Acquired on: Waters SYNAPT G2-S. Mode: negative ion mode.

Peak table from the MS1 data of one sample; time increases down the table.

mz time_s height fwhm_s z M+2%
770.768 132 2.4e2 31 - -
291.883 132 2.1e2 10 - -
376.884 134 5.3e2 9 - -
634.799 134 5.2e2 60 - -
492.808 134 4.2e2 11 - -
317.879 134 2.4e2 26 - -
439.819 134 2.4e2 17 - -
838.755 134 1.5e2 10 - -
512.854 135 5.5e2 12 - -
670.816 135 3.9e2 49 - -
234.872 135 3.6e2 30 - -
521.913 135 3.4e2 17 - -
582.777 135 3.0e2 33 - -
686.814 135 2.9e2 24 - -
592.870 136 4.1e2 25 - -
650.768 136 3.8e2 23 - -
376.881 136 3.8e2 61 - -
318.952 136 2.5e2 15 - -
176.960 136 2.5e2 10 - -
533.829 136 1.9e2 10 - -
323.863 136 1.6e2 9 - -
433.876 136 1.5e2 13 - -
444.871 137 6.9e2 6 - -
178.051 137 2.7e2 36 - -
349.850 137 2.2e2 8 - -
482.854 137 2.2e2 8 - -
360.973 137 2.0e2 11 - -
262.853 138 3.7e2 44 - -
261.890 138 3.1e2 69 - -
434.908 138 2.7e2 6 - -
461.801 138 1.9e2 10 - -
860.745 138 1.7e2 13 - -
330.915 139 4.5e2 16 - -
367.861 139 2.7e2 9 - -
158.980 140 3.2e2 21 - -
164.896 140 2.9e2 21 - -
385.871 140 2.7e2 5 - -
550.841 140 2.5e2 16 - -
543.824 140 2.0e2 10 - -
519.871 140 1.9e2 16 - -
489.799 141 3.8e2 23 - -
308.892 141 3.0e2 22 - -
625.778 141 2.7e2 11 - -
764.757 141 1.8e2 14 - -
594.850 141 1.4e2 12 - -
322.904 142 5.8e2 33 - -
426.919 142 4.4e2 6 - -
596.848 142 3.8e2 5 - -
400.865 142 3.0e2 15 - -
323.856 142 2.9e2 12 - -
502.893 142 2.8e2 11 - -
245.877 142 2.7e2 9 - -
652.773 142 2.4e2 10 - -
786.735 142 2.2e2 13 - -
635.795 142 2.0e2 8 - -
182.954 143 2.6e2 10 - -
686.780 143 2.5e2 22 - -
754.800 143 2.4e2 8 - -
754.757 143 2.2e2 11 - -
665.763 143 1.9e2 11 - -
158.893 143 1.9e2 24 - -
290.889 145 4.9e2 19 - -
237.872 145 3.5e2 46 - -
114.989 145 3.4e2 40 - -
494.911 145 2.8e2 26 - -
496.883 145 2.2e2 10 - -
132.928 145 2.1e2 17 - -
444.867 146 7.6e2 18 - -
322.915 146 2.6e2 9 - -
132.906 146 2.3e2 18 - -
616.823 146 2.1e2 20 - -
546.830 146 1.9e2 8 - -
592.833 146 1.9e2 5 - -
113.989 147 3.6e2 37 - -
544.827 147 2.7e2 16 - -
557.787 147 2.6e2 25 - -
241.884 147 2.1e2 8 - -
533.839 147 1.9e2 11 - -
273.882 147 1.9e2 13 - -
648.767 147 1.7e2 20 - -
210.949 147 1.6e2 8 - -
151.923 148 4.4e2 32 - -
372.901 148 4.3e2 14 - -
790.814 148 3.4e2 17 - -
230.955 148 2.4e2 25 - -
216.944 148 2.4e2 38 - -
89.024 148 2.2e2 21 - -
252.938 148 1.7e2 10 - -
323.220 149 2.9e2 52 - -
246.920 149 2.8e2 22 - -
597.774 149 2.7e2 9 - -
232.923 150 5.9e2 22 - -
303.846 150 4.8e2 47 - -
254.926 150 4.0e2 32 - -
199.007 150 3.9e2 15 - -
558.793 150 2.8e2 27 - -
468.855 150 2.2e2 11 - -
320.924 150 2.2e2 13 - -
628.774 150 1.7e2 16 - -
164.929 151 4.4e2 10 - -
